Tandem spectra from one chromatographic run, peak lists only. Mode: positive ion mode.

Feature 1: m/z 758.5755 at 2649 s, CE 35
502.3816 999
537.2489 484
496.3718 426
714.9821 372
740.3860 366
479.3527 288
573.5711 283
616.9232 271
575.4231 258
478.2999 197
491.1292 164
704.3080 161
460.1539 161
431.2247 136
586.6324 124
249.1507 102
574.5182 101
358.3850 80
433.4324 77
327.3226 74
520.4901 51
437.2286 45
271.2370 41
630.3351 36
488.1452 34

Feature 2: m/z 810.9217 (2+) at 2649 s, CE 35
736.5415 999
680.0672 485
1164.5197 165
666.1044 124
722.6074 101
788.4927 100
1165.5254 97
737.4156 87
787.7827 83
793.1916 82
1221.5210 82
1065.3840 75
680.9009 54
727.6676 44
994.4026 41
1222.5118 41
1066.5447 37
794.0117 36

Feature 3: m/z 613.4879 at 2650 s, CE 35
595.5190 999
521.5226 465
539.4797 240
503.3342 206
448.3425 189
335.3705 113
543.3984 106
557.3889 104
337.3227 99
577.4540 85
489.4172 75
333.3170 72
529.5011 64
517.4412 59
475.4188 54
449.3689 54
259.2501 52
351.2629 50
447.5056 48
435.3358 48
297.3057 47
261.1811 45
463.3864 45
531.4382 44
371.3586 44
559.4955 44
501.3680 44
433.4080 43

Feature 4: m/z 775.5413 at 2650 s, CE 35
613.5280 999
634.5389 464
757.1266 219
645.3878 176
757.9280 175
572.6751 122
703.2998 108
567.2989 104
739.3824 99
616.1613 73
474.1992 72
646.8763 70
720.7444 60
697.0878 59
635.2521 59
405.1058 58
679.6048 57
611.9072 54
701.9286 54
701.0544 44
725.4028 42
459.1941 38
555.6048 36
650.7552 36
508.2145 35
771.8826 33
704.2484 30

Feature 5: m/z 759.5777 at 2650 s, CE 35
496.2956 999
502.4415 450
503.5108 431
741.5574 315
576.6478 282
506.1708 218
509.4794 195
575.2535 179
599.1833 171
258.2942 156
677.3630 150
732.1072 147
479.6817 137
716.2514 135
708.2983 121
618.4642 115
329.3575 94
420.6758 59
341.1549 57
541.4187 55
465.3570 51
489.1893 46

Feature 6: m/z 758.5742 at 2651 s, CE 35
496.3791 999
502.1417 754
740.5187 457
722.8030 285
448.3041 183
575.2946 177
698.2268 159
617.7528 157
741.5985 132
478.3525 120
616.2211 93
577.7814 75
479.4509 72
705.3000 47

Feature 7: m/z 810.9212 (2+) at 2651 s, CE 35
736.5900 999
680.0118 531
788.0533 204
1164.5099 183
666.0515 131
722.5778 126
1165.5826 93
737.5064 85
1065.4978 82
1221.5325 58
793.0648 56
680.9092 47
1222.5549 43
994.4542 37
1066.5198 36
727.4938 36

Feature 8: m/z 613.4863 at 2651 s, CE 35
595.4620 999
521.4766 509
539.3815 286
448.2564 244
503.4636 205
489.3708 154
337.2179 111
543.5107 101
335.3470 92
529.3101 82
557.5394 77
515.4385 75
577.4035 68
333.2975 66
475.3605 60
341.3198 56
323.3898 56
451.3054 54
517.4211 51
559.4745 49
461.4210 44
241.2668 43
379.3880 43
261.2263 43
213.1781 42
199.1535 39
351.3599 39
327.3991 38

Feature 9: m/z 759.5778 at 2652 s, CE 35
478.7921 999
496.2762 890
502.5309 759
503.5018 655
635.6956 433
532.5410 425
575.9549 423
479.5029 410
618.5738 307
723.3351 292
574.7156 248
667.4238 233
678.6844 200
661.4102 188
275.3331 168
531.6690 155
507.5630 154
605.1978 153
409.4815 144
520.0125 124
741.4916 98
595.5784 95
497.1335 89
521.3328 72
406.3484 54
740.8842 54

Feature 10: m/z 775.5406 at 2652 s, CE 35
613.6152 999
634.5394 513
757.1811 391
739.5881 292
721.5903 200
701.8870 193
687.8752 181
595.5040 125
553.7507 108
664.5704 107
375.3936 106
563.3109 105
758.4775 104
633.9294 84
729.1299 84
655.9665 83
387.4233 82
697.3201 77
621.3480 74
556.5555 72
355.2777 68
681.0319 68
456.2179 64
695.4910 58
583.6156 57
550.6483 57
405.3868 53
461.0372 52

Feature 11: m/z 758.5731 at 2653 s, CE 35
502.3630 999
478.3961 934
496.3467 774
630.0126 474
617.2440 257
680.1416 254
435.1920 227
740.6520 212
423.2814 192
704.3543 192
715.0582 175
418.3964 154
722.2454 149
359.9778 140
562.6729 125
712.4714 109
280.7816 101
575.5546 91
520.5089 86
251.0176 71

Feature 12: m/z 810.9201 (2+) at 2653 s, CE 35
736.3348 999
737.0123 649
679.8630 460
680.5096 328
788.1205 254
1164.4946 247
722.5367 192
666.0617 162
793.5622 158
1165.5859 152
1065.4375 122
1221.5293 108
727.7665 75
1222.5911 62
788.9899 50
801.5926 50
994.4771 49
1066.4729 47
308.1671 39
456.2767 37
666.9721 35
792.8135 33

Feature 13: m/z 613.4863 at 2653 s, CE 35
595.4104 999
521.4434 505
448.1414 391
539.3727 294
503.4214 260
489.4107 125
335.3023 107
543.4700 95
475.3622 93
577.4814 92
337.3098 90
517.3954 90
557.3730 85
529.4673 84
515.3994 67
491.4632 59
355.3955 55
429.4718 52
531.3521 52
501.4896 51
461.2623 50
241.2288 49
333.3083 47
477.3629 47
451.2950 47
297.2596 47
261.2438 46
449.3107 43

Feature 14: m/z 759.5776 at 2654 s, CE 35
496.5162 999
502.3811 728
478.7706 456
497.4564 414
749.9875 368
605.5971 325
547.6568 241
618.5850 195
619.3486 195
394.3771 180
716.9835 177
741.7496 156
507.3109 153
503.3102 150
488.1014 126
594.1163 116
587.4724 114
702.9838 108
521.2429 102
713.3203 73
597.7289 73
278.2344 62
723.4523 54
324.3318 46

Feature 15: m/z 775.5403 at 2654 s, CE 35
757.4079 999
634.4474 654
613.6032 585
687.8328 175
633.5366 164
739.3231 160
645.2137 158
558.7624 130
701.9861 127
593.8057 99
721.5170 97
349.0103 85
663.3813 81
615.5552 80
755.0751 80
629.2227 80
571.4350 76
367.2131 73
605.8714 71
742.9175 68
555.2675 67
369.0903 64
753.1951 61
546.1910 60
654.2520 58
355.2687 55
319.0247 55
379.2488 53

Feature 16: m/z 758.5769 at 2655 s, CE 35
496.4508 999
478.4253 865
502.3473 718
575.5633 474
617.6219 438
722.8018 378
616.4384 336
558.7189 311
640.6685 276
608.7355 259
637.2146 241
592.6533 239
341.2299 204
748.8510 197
253.2068 193
715.5051 193
666.4102 183
590.5911 181
621.3553 165
704.3694 161
615.4366 129
494.3754 103
281.1489 85
352.1901 80
284.2278 77
604.0594 76
227.2651 69
520.4078 65

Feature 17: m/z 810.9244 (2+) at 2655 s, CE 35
736.3162 999
680.0635 853
737.0474 834
1164.5273 274
787.9191 246
722.5865 190
1165.5070 163
793.0694 144
1065.3837 142
1222.5364 120
665.8007 114
788.8160 105
680.8945 101
1221.4553 87
666.5040 74
1066.4325 64
794.0686 61
994.3853 60
801.8331 55
727.6689 53
308.3304 53
538.3600 40
728.5449 40
1166.4889 37
671.1672 35
995.3658 35
1136.7073 31

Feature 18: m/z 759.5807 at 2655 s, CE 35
496.2444 999
478.4313 708
502.3835 499
497.1598 375
479.4620 261
618.3585 249
617.4316 233
503.3954 230
563.1236 148
741.3642 116
521.2251 105
269.3276 92
684.3105 90
576.6849 88
517.5728 82
439.4681 79
291.3077 70
505.3510 63
414.9525 62
608.4210 59
449.2166 57
523.1236 40
248.9044 39
723.4951 37
520.3603 35
447.2659 33
598.2497 33
499.3628 32

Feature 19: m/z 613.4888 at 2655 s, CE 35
595.4818 999
521.3829 495
448.1636 464
539.4782 255
503.4240 211
335.4023 170
337.4176 131
489.3287 126
577.4752 102
529.4606 86
557.4323 84
543.4117 77
449.2999 69
341.3788 65
517.3551 56
475.4681 56
531.4802 52
383.2892 52
461.5122 48
313.3010 46
351.2342 46
387.2543 46
297.2835 45
501.5834 45
323.2789 45
451.3988 45
515.6131 45
471.3029 44

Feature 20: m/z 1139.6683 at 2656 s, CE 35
1081.5630 999
1121.5808 384
1010.4399 37

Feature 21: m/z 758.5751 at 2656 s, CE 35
502.2686 999
496.2657 385
478.2503 344
722.6417 277
740.4362 255
617.3920 185
710.2067 168
495.3891 141
461.0867 138
462.5472 125
606.3506 125
479.3573 119
420.6559 86
735.4663 65
586.8044 55
739.4637 51
575.4656 47
550.6549 41
414.8839 37
660.7646 30

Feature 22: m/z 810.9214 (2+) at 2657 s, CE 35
736.5561 999
679.8233 280
680.4591 240
1164.5713 154
737.4017 139
788.4863 120
787.7690 96
665.7454 90
723.0292 87
1165.6301 86
793.2178 76
1221.5800 75
1065.4722 70
666.4201 59
722.2776 58
794.0590 45
994.4614 41
727.3217 39
1066.4553 38

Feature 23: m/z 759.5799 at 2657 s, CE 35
502.3799 999
503.4842 715
497.3972 543
479.3591 527
496.4402 420
618.3916 389
432.3424 385
478.3575 306
734.5002 259
605.4060 243
575.6697 199
736.9944 199
741.4229 191
489.1053 180
625.2515 158
740.5222 152
520.3427 145
617.3242 135
567.5181 123
594.3263 122
576.5828 113
493.9761 95
331.1265 95
595.2137 86
721.5567 86
362.8630 85
260.2399 82
615.1147 81

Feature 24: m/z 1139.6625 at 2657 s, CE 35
1081.5057 999
1121.5703 386
1010.5452 41
1053.6316 32
1111.5885 30
1082.5941 30

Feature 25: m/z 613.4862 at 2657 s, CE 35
595.5180 999
448.2280 531
521.3848 488
539.4209 329
503.4470 251
337.2191 144
489.4811 119
335.3351 109
369.4423 106
557.4760 102
529.5800 91
475.3572 85
543.4927 85
577.4986 79
333.3378 78
341.2206 73
517.4366 68
447.3519 60
299.3318 58
317.2906 57
531.4667 56
449.2570 56
515.3679 55
327.3583 52
451.1215 48
261.2936 46
255.2125 46
501.5028 45

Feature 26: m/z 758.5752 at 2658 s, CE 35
502.4719 999
496.5428 440
478.3259 269
304.3087 225
575.3529 204
617.6672 142
489.0339 130
327.2484 117
717.5944 109
443.1146 102
712.2958 100
577.3098 79
337.9005 71
573.1581 65
422.0438 59
352.6713 48
609.3454 47
742.0312 47
520.5111 39
281.1331 34

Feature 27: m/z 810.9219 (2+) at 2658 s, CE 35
736.2994 999
736.9743 792
679.8698 573
680.4768 306
1164.4735 252
666.0361 205
722.5758 203
788.5464 172
1165.4922 161
1065.4320 146
787.8713 138
727.6519 120
793.1086 112
1221.5245 105
994.4319 87
1222.5511 79
1066.4565 78
793.9126 62
456.2679 47
801.5426 42
995.4809 37
308.3122 35
439.0831 32

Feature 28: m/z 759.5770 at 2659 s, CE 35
502.4165 999
496.2859 985
478.4202 732
497.3060 312
618.5026 279
680.0376 178
574.2531 162
723.7413 113
503.4948 106
698.2352 94
489.2100 90
642.5773 85
713.8463 78
600.8101 69
446.1309 68
685.3134 50
533.3615 45
520.3519 44
479.4480 41
597.5358 31

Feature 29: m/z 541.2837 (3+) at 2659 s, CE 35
736.5273 999
491.2872 131
509.7164 100
525.5406 70
737.3984 52
679.7870 36
497.9110 32

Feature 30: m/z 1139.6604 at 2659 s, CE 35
1081.5601 999
1121.5604 380
1010.5510 37
1053.5840 32
1082.6868 30

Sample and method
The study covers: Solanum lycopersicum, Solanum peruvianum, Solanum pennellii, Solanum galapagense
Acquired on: LTQ-FT (Thermo Fisher Scientific)
Run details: organism: Solanum galapagense; tissue: fruit; cultivar: LA1408
Dataset: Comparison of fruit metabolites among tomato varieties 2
